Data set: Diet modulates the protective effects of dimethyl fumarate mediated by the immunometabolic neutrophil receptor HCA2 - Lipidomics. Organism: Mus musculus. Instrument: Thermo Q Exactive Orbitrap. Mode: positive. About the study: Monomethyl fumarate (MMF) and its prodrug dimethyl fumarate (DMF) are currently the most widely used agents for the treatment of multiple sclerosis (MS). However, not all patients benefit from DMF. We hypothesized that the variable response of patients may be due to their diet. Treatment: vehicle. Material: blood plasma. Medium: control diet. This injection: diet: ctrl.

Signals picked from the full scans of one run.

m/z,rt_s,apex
783.0969,300,2.3e5
792.1027,300,2.3e5
511.3754,300,2.3e5
827.3234,300,2.3e5
1027.5909,300,2.3e5
827.1232,300,2.2e5
774.4919,300,2.2e5
511.2824,302,1.2e6
999.5763,302,1.2e6
369.3508,302,8.4e5
552.3093,302,7.9e5
579.2700,302,7.1e5
647.2576,302,7.0e5
495.2993,302,6.3e5
1067.5638,302,4.4e5
878.2669,302,3.9e5
715.2451,302,2.8e5
856.2862,302,2.5e5
774.2918,302,2.4e5
908.5744,312,3.1e5
919.3318,312,2.7e5
919.5836,312,2.7e5
908.3230,312,2.6e5
1068.6863,312,2.5e5
831.5331,312,2.4e5
893.5713,312,2.4e5
871.3018,312,2.3e5
955.5691,314,4.0e6
939.5954,314,4.0e6
934.6405,314,3.9e6
1002.3940,314,4.5e5
1024.4070,314,4.1e5
1035.1635,314,3.4e5
1045.9197,314,2.6e5
426.3360,314,2.6e5
1012.6491,314,2.6e5
897.3172,314,2.5e5
536.4071,315,6.3e5
871.5512,315,2.7e5
886.5609,315,2.3e5
849.5455,315,2.3e5
1094.7005,315,2.2e5
1056.9253,315,2.2e5
592.4332,317,5.5e5
1012.8992,317,4.4e5
1047.1768,317,4.3e5
853.5404,317,3.0e5
1046.1688,317,2.9e5
642.2099,317,2.5e5
980.3813,319,5.2e5
1013.1500,319,5.2e5
1024.1565,319,4.8e5
1035.6669,319,4.7e5
946.6090,319,4.2e5
1057.9329,319,3.2e5
1034.9120,319,2.9e5
902.5824,319,2.9e5
1069.1898,319,2.5e5
899.0870,319,2.2e5
566.4176,321,1.5e6
564.4383,321,1.1e6
1024.9126,321,6.0e5
1002.1434,321,5.8e5
969.3753,321,5.8e5
947.3622,321,5.6e5
990.8860,321,5.3e5
1046.9256,321,3.6e5
990.6352,321,3.6e5
1023.9055,321,3.4e5
693.3847,321,3.2e5
875.5574,321,2.6e5
588.3996,321,2.6e5
888.0806,321,2.6e5
538.4226,324,4.9e6
560.4046,324,6.6e5
1001.8932,324,4.9e5
979.6276,324,3.9e5
877.0740,324,2.9e5
1002.8995,326,8.4e5
1013.6543,326,5.4e5
1036.6729,326,3.6e5
866.0679,326,3.5e5
1047.6809,326,2.3e5
1003.1508,327,8.7e5
958.1175,327,6.9e5
1013.9063,327,6.8e5
968.8729,327,6.1e5
957.8664,327,6.0e5
1025.4147,327,5.1e5
855.0611,327,3.9e5
968.6220,327,3.6e5
963.6269,327,2.7e5
843.8020,327,2.5e5
774.5641,329,9.7e5
979.8797,329,5.4e5
981.6409,329,4.9e5
700.4910,329,2.3e5
980.1304,330,5.4e5
496.3754,330,2.3e5
991.8931,332,9.0e5
935.8538,332,5.1e5
910.5964,332,2.8e5
510.4511,332,2.3e5
880.8206,332,2.2e5
980.8865,333,9.8e5
969.6284,333,7.4e5
947.1112,333,6.0e5
590.4539,333,4.4e5
913.8401,333,4.3e5
1014.6594,333,3.9e5
844.0549,333,3.7e5
924.5956,333,3.6e5
902.8334,333,3.6e5
892.0786,333,3.5e5
958.8733,335,1.0e6
969.8799,335,9.4e5
947.8675,335,8.9e5
946.8599,335,5.5e5
959.6275,335,4.8e5
924.8469,335,4.5e5
903.0853,335,4.0e5
913.5952,335,3.7e5
935.6012,335,3.6e5
986.6440,335,3.1e5
891.8270,335,2.9e5
484.4354,335,2.8e5
810.7824,335,2.7e5
1015.9954,335,2.5e5
799.7761,335,2.4e5
932.6090,335,2.3e5
832.7949,335,2.3e5
959.1252,338,1.0e6
915.3508,338,3.8e5
818.5895,338,3.1e5
1001.3210,338,2.2e5
1243.1355,338,2.2e5
936.8609,339,7.7e5
925.8544,339,6.6e5
772.5487,339,6.2e5
853.6430,342,2.1e6
1169.7595,342,3.8e5
1168.7510,342,2.4e5
900.3476,342,2.2e5
441.2969,343,5.0e5
903.8423,343,4.6e5
972.3046,343,4.0e5
892.5825,343,4.0e5
875.6227,343,3.3e5
915.6028,343,2.8e5
881.3241,343,2.7e5
1213.4490,343,2.4e5
755.5605,345,1.8e6
782.4966,345,1.6e6
760.5159,345,1.3e6
480.2775,345,7.7e5
738.5336,345,4.9e5
850.4846,345,4.6e5
498.2883,345,4.6e5
903.5897,345,4.5e5
796.5491,345,3.9e5
816.5749,345,3.6e5
888.3319,345,3.4e5
918.4724,345,3.2e5
1170.0938,345,3.2e5
871.0747,345,3.1e5
957.2949,345,2.8e5
823.5718,345,2.7e5
780.5527,345,2.4e5
1198.7741,345,2.4e5
915.1001,347,6.9e5
914.8478,347,6.9e5
986.9798,347,4.5e5
866.8226,347,4.0e5
892.3299,347,3.4e5
928.2789,347,3.1e5
881.0723,347,2.9e5
910.3449,347,2.5e5
1169.4236,347,2.4e5
1169.0859,347,2.4e5
360.3233,350,6.0e6
697.6585,350,2.4e6
321.3150,350,1.9e6
855.5645,350,7.5e5
877.3255,350,5.1e5
866.5700,350,5.1e5
942.9540,350,4.5e5
881.8297,350,4.4e5
1140.4087,350,3.3e5
899.3384,350,3.3e5
1228.7952,350,3.1e5
309.2782,350,3.1e5
900.0932,350,2.9e5
1125.7341,350,2.8e5
1081.7072,350,2.7e5
837.5497,350,2.7e5
891.5750,350,2.6e5
1184.0983,350,2.5e5
756.7569,350,2.4e5
921.3506,350,2.3e5
859.3108,350,2.3e5
